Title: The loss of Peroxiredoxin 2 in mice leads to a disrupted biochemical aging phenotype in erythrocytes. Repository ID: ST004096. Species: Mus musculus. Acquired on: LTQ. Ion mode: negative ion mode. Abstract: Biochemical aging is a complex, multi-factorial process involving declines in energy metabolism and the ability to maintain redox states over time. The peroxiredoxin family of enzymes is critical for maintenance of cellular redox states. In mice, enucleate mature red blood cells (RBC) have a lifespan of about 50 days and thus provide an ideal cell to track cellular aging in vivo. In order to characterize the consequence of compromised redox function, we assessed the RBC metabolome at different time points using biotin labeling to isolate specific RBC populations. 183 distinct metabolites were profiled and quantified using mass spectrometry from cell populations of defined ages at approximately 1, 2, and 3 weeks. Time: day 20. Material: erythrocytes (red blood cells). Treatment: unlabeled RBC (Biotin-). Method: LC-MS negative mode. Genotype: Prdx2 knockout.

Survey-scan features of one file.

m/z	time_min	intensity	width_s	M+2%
406.5	5.51	2.5e4	8	-
243.3	5.51	1.8e4	4	-
875.6	5.52	3.5e4	8	-
718.5	5.52	1.7e4	11	-
836.1	5.52	1.6e4	4	-
281.3	5.53	3.1e6	1	4
351.3	5.53	2.0e5	3	8
562.8	5.53	5.8e4	1	-
326.9	5.53	4.5e4	3	-
632.7	5.53	2.8e4	2	-
446.4	5.53	4.4e4	16	-
297.3	5.53	4.2e4	4	-
359.3	5.53	2.8e4	2	-
869.8	5.53	1.6e4	2	-
331.3	5.54	3.7e5	2	9
269.3	5.54	3.5e5	2	4
759.5	5.54	4.4e4	7	-
246.3	5.54	3.6e4	2	-
808.4	5.54	1.2e5	7	18
884.1	5.54	2.5e4	6	-
299.3	5.54	2.5e4	3	-
300.4	5.54	1.9e4	2	-
302.5	5.55	5.3e5	1	2
301.6	5.55	1.4e5	1	-
445.4	5.55	1.2e5	16	-
883.5	5.55	2.1e4	4	-
341.4	5.55	1.6e4	3	-
248.2	5.56	3.0e5	2	3
346.4	5.56	6.2e4	16	-
518.5	5.56	1.4e4	14	-
307.3	5.57	1.0e5	2	-
208.2	5.57	1.4e4	3	-
205.2	5.57	8.3e5	2	2
524.2	5.57	7.6e4	2	-
339.3	5.57	4.6e4	2	-
405.5	5.58	1.8e4	14	-
500.3	5.59	1.6e5	2	10
648.6	5.59	2.6e4	12	-
870.2	5.59	2.0e4	6	-
345.3	5.59	2.3e5	16	-
314.5	5.59	3.5e4	2	-
404.4	5.59	3.1e4	17	-
175.1	5.59	1.9e4	19	-
662.7	5.59	1.8e4	6	-
295.4	5.59	1.4e4	3	-
476.2	5.60	3.2e4	3	-
717.5	5.60	2.9e4	11	-
357.4	5.60	1.9e4	2	-
599.4	5.60	1.5e4	1	-
382.0	5.60	1.5e4	3	-
311.3	5.61	2.3e4	6	-
113.1	5.61	2.9e4	8	-
789.0	5.61	2.6e4	5	-
862.4	5.61	1.7e4	4	-
301.3	5.61	1.4e4	2	-
483.5	5.62	2.7e4	4	-
415.1	5.62	2.6e4	2	-
573.6	5.62	2.0e4	2	-
888.5	5.62	1.6e4	4	-
152.2	5.62	1.4e4	2	-
318.6	5.63	2.9e7	2	3
317.8	5.63	9.2e6	2	-
637.5	5.63	7.4e6	2	6
636.4	5.63	4.1e6	2	-
364.2	5.63	4.4e5	2	6
634.7	5.63	4.2e5	3	-
363.3	5.63	1.4e5	2	-
402.3	5.63	6.8e4	2	-
379.5	5.63	6.6e4	3	-
764.5	5.63	5.5e4	2	11
660.0	5.63	5.4e4	2	-
380.3	5.63	4.1e4	2	-
664.3	5.63	2.8e4	2	-
838.0	5.63	2.3e4	2	-
763.7	5.63	2.3e4	3	-
243.3	5.63	2.2e4	2	-
408.1	5.63	2.1e4	3	-
198.1	5.63	1.7e4	2	-
845.6	5.63	1.6e4	4	-
635.6	5.64	1.3e6	2	-
316.8	5.64	1.1e6	2	-
806.3	5.64	1.6e5	4	-
500.3	5.64	9.1e4	2	-
532.4	5.64	3.4e4	3	-
378.3	5.64	3.2e4	4	-
664.6	5.64	2.8e4	2	-
431.2	5.64	2.6e4	2	-
413.1	5.64	2.2e4	2	-
889.1	5.64	2.2e4	2	-
722.4	5.64	2.1e4	3	-
382.4	5.64	1.5e4	4	-
315.6	5.64	1.0e5	2	-
416.3	5.64	5.7e4	1	-
378.8	5.64	3.1e4	3	-
883.4	5.64	2.8e4	6	-
469.1	5.64	2.4e4	2	23
531.6	5.64	2.2e4	4	-
526.3	5.64	2.0e4	1	-
883.8	5.65	4.6e4	4	-
884.8	5.65	4.1e4	5	-
447.5	5.65	2.2e4	38	-
602.3	5.65	2.2e5	3	13
476.3	5.65	4.6e4	2	-
802.9	5.65	1.7e4	7	-
283.3	5.66	6.1e6	2	2
567.0	5.66	3.1e5	2	-
329.0	5.66	6.9e4	2	-
601.0	5.66	5.9e4	2	-
343.4	5.66	2.7e4	3	-
860.4	5.66	2.3e4	4	-
569.1	5.66	2.3e4	2	-
784.5	5.66	2.2e4	5	-
417.3	5.66	1.7e4	4	-
448.6	5.66	1.5e4	2	-
870.0	5.67	1.9e4	11	-
649.7	5.67	1.4e4	34	-
106.5	5.68	9.7e4	7	-
526.3	5.68	2.6e4	3	-
805.5	5.68	1.5e4	2	-
349.3	5.69	2.1e4	2	-
309.4	5.69	7.1e4	2	-
281.3	5.69	2.5e4	34	-
256.4	5.69	1.9e4	35	-
870.3	5.69	1.8e4	7	-
452.2	5.69	1.8e4	2	-
359.4	5.69	1.7e4	3	-
496.8	5.70	5.8e4	2	-
453.3	5.70	4.2e4	2	-
406.5	5.70	2.4e4	37	-
527.7	5.70	1.5e4	2	-
560.6	5.72	1.6e4	7	-
641.9	5.72	1.9e4	2	-
887.1	5.72	1.9e4	2	-
219.2	5.73	1.5e5	3	-
446.4	5.73	4.3e4	39	-
106.1	5.73	3.2e4	4	-
355.2	5.73	2.5e4	2	-
627.4	5.73	1.7e4	7	-
856.2	5.73	1.6e4	5	-
861.9	5.73	1.4e4	4	-
777.0	5.74	4.8e4	11	-
834.3	5.74	4.5e4	7	-
618.0	5.74	6.1e4	2	-
334.6	5.74	3.7e4	2	-
763.1	5.74	2.9e4	11	-
478.3	5.74	2.6e4	2	-
604.2	5.75	4.5e4	2	-
856.5	5.75	1.8e4	4	-
861.3	5.75	1.4e4	13	-
776.5	5.76	2.8e4	3	-
778.0	5.76	2.2e4	13	-
293.3	5.76	2.1e4	3	-
580.1	5.76	7.6e4	2	-
528.3	5.76	5.1e4	2	6
339.4	5.76	1.7e4	6	-
594.0	5.77	1.3e5	2	11
452.3	5.77	3.8e4	2	-
443.3	5.77	2.5e4	3	-
761.6	5.77	1.5e4	17	-
245.3	5.78	4.9e4	2	-
641.9	5.78	1.7e4	3	-
297.4	5.79	4.0e4	2	-
774.8	5.79	1.6e4	9	-
506.1	5.79	1.5e4	3	-
536.5	5.79	2.2e4	11	-
405.5	5.79	1.9e4	37	-
738.5	5.80	2.6e4	10	-
299.3	5.80	2.2e4	2	-
773.7	5.80	1.9e4	12	-
760.6	5.81	2.4e4	21	-
617.9	5.81	4.7e4	2	-
604.1	5.81	2.4e4	2	-
478.3	5.82	6.4e4	2	-
710.9	5.82	4.3e4	2	-
717.5	5.83	3.0e4	40	-
517.5	5.83	2.3e4	39	-
347.4	5.83	2.0e4	38	-
593.9	5.84	8.7e4	2	-
580.1	5.84	4.8e4	2	-
185.2	5.84	3.8e4	61	-
620.6	5.84	2.7e4	34	-
459.4	5.86	1.4e4	4	-
403.4	5.87	6.6e4	39	-
350.6	5.88	8.3e4	2	-
349.6	5.88	2.2e4	2	-
819.6	5.88	2.0e4	5	-
436.4	5.88	1.7e4	2	-
836.1	5.89	2.3e4	19	-
567.6	5.89	1.6e4	14	-
789.5	5.90	3.4e4	31	-
172.4	5.90	3.3e4	45	-
820.2	5.91	5.0e4	22	-
569.9	5.91	3.4e4	2	-
555.9	5.91	2.3e4	2	-
876.6	5.91	1.4e4	10	-
311.4	5.92	1.2e5	2	-
788.4	5.93	2.9e4	9	-
445.4	5.93	1.2e5	38	-
462.4	5.93	1.5e4	1	-
106.3	5.94	4.9e4	5	-
474.1	5.94	2.6e4	2	-
473.4	5.94	1.4e4	2	-
330.7	5.95	1.7e4	12	-
780.0	5.95	1.7e4	9	-
345.4	5.96	2.3e5	38	-
835.1	5.96	4.8e4	21	-
830.9	5.96	1.5e4	7	-
621.6	5.96	1.5e4	8	-
833.6	5.97	9.4e4	17	-
186.1	5.97	5.3e4	47	-
881.0	5.97	1.7e4	8	-
407.4	5.97	1.4e4	4	-
582.1	5.98	2.2e4	3	-
834.3	5.98	6.8e4	11	-
595.9	5.98	4.0e4	2	14
105.7	5.98	1.7e4	3	-
856.4	5.99	3.8e4	4	25
880.0	5.99	3.4e4	9	-
106.8	6.00	1.0e5	39	-
832.6	6.00	7.6e4	38	-
480.3	6.00	7.9e4	2	8
339.3	6.00	2.5e4	2	-
570.0	6.01	1.2e5	2	8
556.1	6.01	7.4e4	3	9
346.4	6.01	7.3e4	38	-
541.9	6.01	3.3e4	3	-
648.6	6.01	2.7e4	35	-
367.4	6.01	2.7e4	4	-
566.6	6.01	2.5e4	17	-
541.3	6.01	2.2e4	3	-
618.6	6.01	1.9e4	4	-
555.3	6.01	1.8e4	2	-
646.6	6.02	2.4e4	25	-
183.2	6.02	3.0e4	55	-
866.1	6.02	2.0e4	11	-
862.1	6.02	1.7e4	14	-
175.1	6.04	2.0e4	33	-
875.6	6.06	3.1e4	38	-
106.9	6.07	7.3e4	4	-
749.5	6.07	1.7e4	7	-
595.9	6.08	3.2e4	3	-
662.7	6.08	1.9e4	34	-
582.0	6.08	1.7e4	3	-
480.4	6.10	2.4e4	2	-
887.0	6.10	1.6e4	10	-
647.7	6.10	1.4e4	20	-
830.8	6.10	1.4e4	4	-
396.6	6.10	1.4e4	3	-
173.0	6.10	8.0e4	32	-
790.5	6.10	2.4e4	44	-
164.2	6.10	1.6e4	51	-
124.1	6.11	5.1e4	38	-
158.3	6.11	1.4e4	11	-
415.4	6.12	7.3e4	7	-
559.5	6.12	2.9e4	38	-
860.0	6.14	5.9e4	8	-
749.2	6.17	2.7e4	5	25
184.1	6.17	3.8e4	49	-
748.6	6.17	2.6e4	4	-
179.1	6.17	2.0e4	53	-
330.7	6.17	1.5e4	3	-
791.6	6.18	1.4e4	33	-
735.1	6.19	2.6e4	7	-
166.1	6.19	1.6e4	49	-
106.1	6.19	2.9e4	6	-
465.4	6.20	8.8e4	2	9
526.9	6.20	2.0e4	2	-
846.2	6.21	3.7e4	10	-
228.4	6.21	1.5e4	4	-
834.5	6.22	2.9e4	7	-
782.4	6.22	2.7e4	4	14
765.5	6.24	1.9e4	6	-
873.6	6.24	6.3e4	39	-
847.2	6.24	2.2e4	11	-
409.4	6.26	1.3e5	3	8
764.5	6.26	3.6e4	5	-
759.6	6.26	3.6e4	39	-
857.5	6.27	2.7e4	3	-
718.6	6.27	1.5e4	36	-
854.3	6.27	6.9e4	3	16
165.1	6.27	4.0e4	52	-
159.1	6.30	3.7e4	34	-
228.9	6.30	2.6e4	7	-
145.0	6.31	1.5e5	8	-
161.1	6.36	1.6e4	34	-
213.2	6.37	6.4e5	10	-
190.3	6.37	7.6e4	5	-
189.3	6.37	1.9e4	6	-
253.4	6.38	5.2e4	13	-
254.4	6.40	1.6e5	13	-
163.2	6.41	1.7e4	44	-
158.3	6.45	5.4e4	4	-
151.1	6.65	2.6e4	14	-
103.2	6.65	2.2e4	3	-
122.3	6.65	2.0e4	7	-
102.2	6.65	1.7e4	2	-
364.2	6.65	1.5e4	2	-
133.2	6.66	5.3e4	36	-
158.2	7.10	2.2e4	4	-
190.3	7.10	1.6e4	9	-
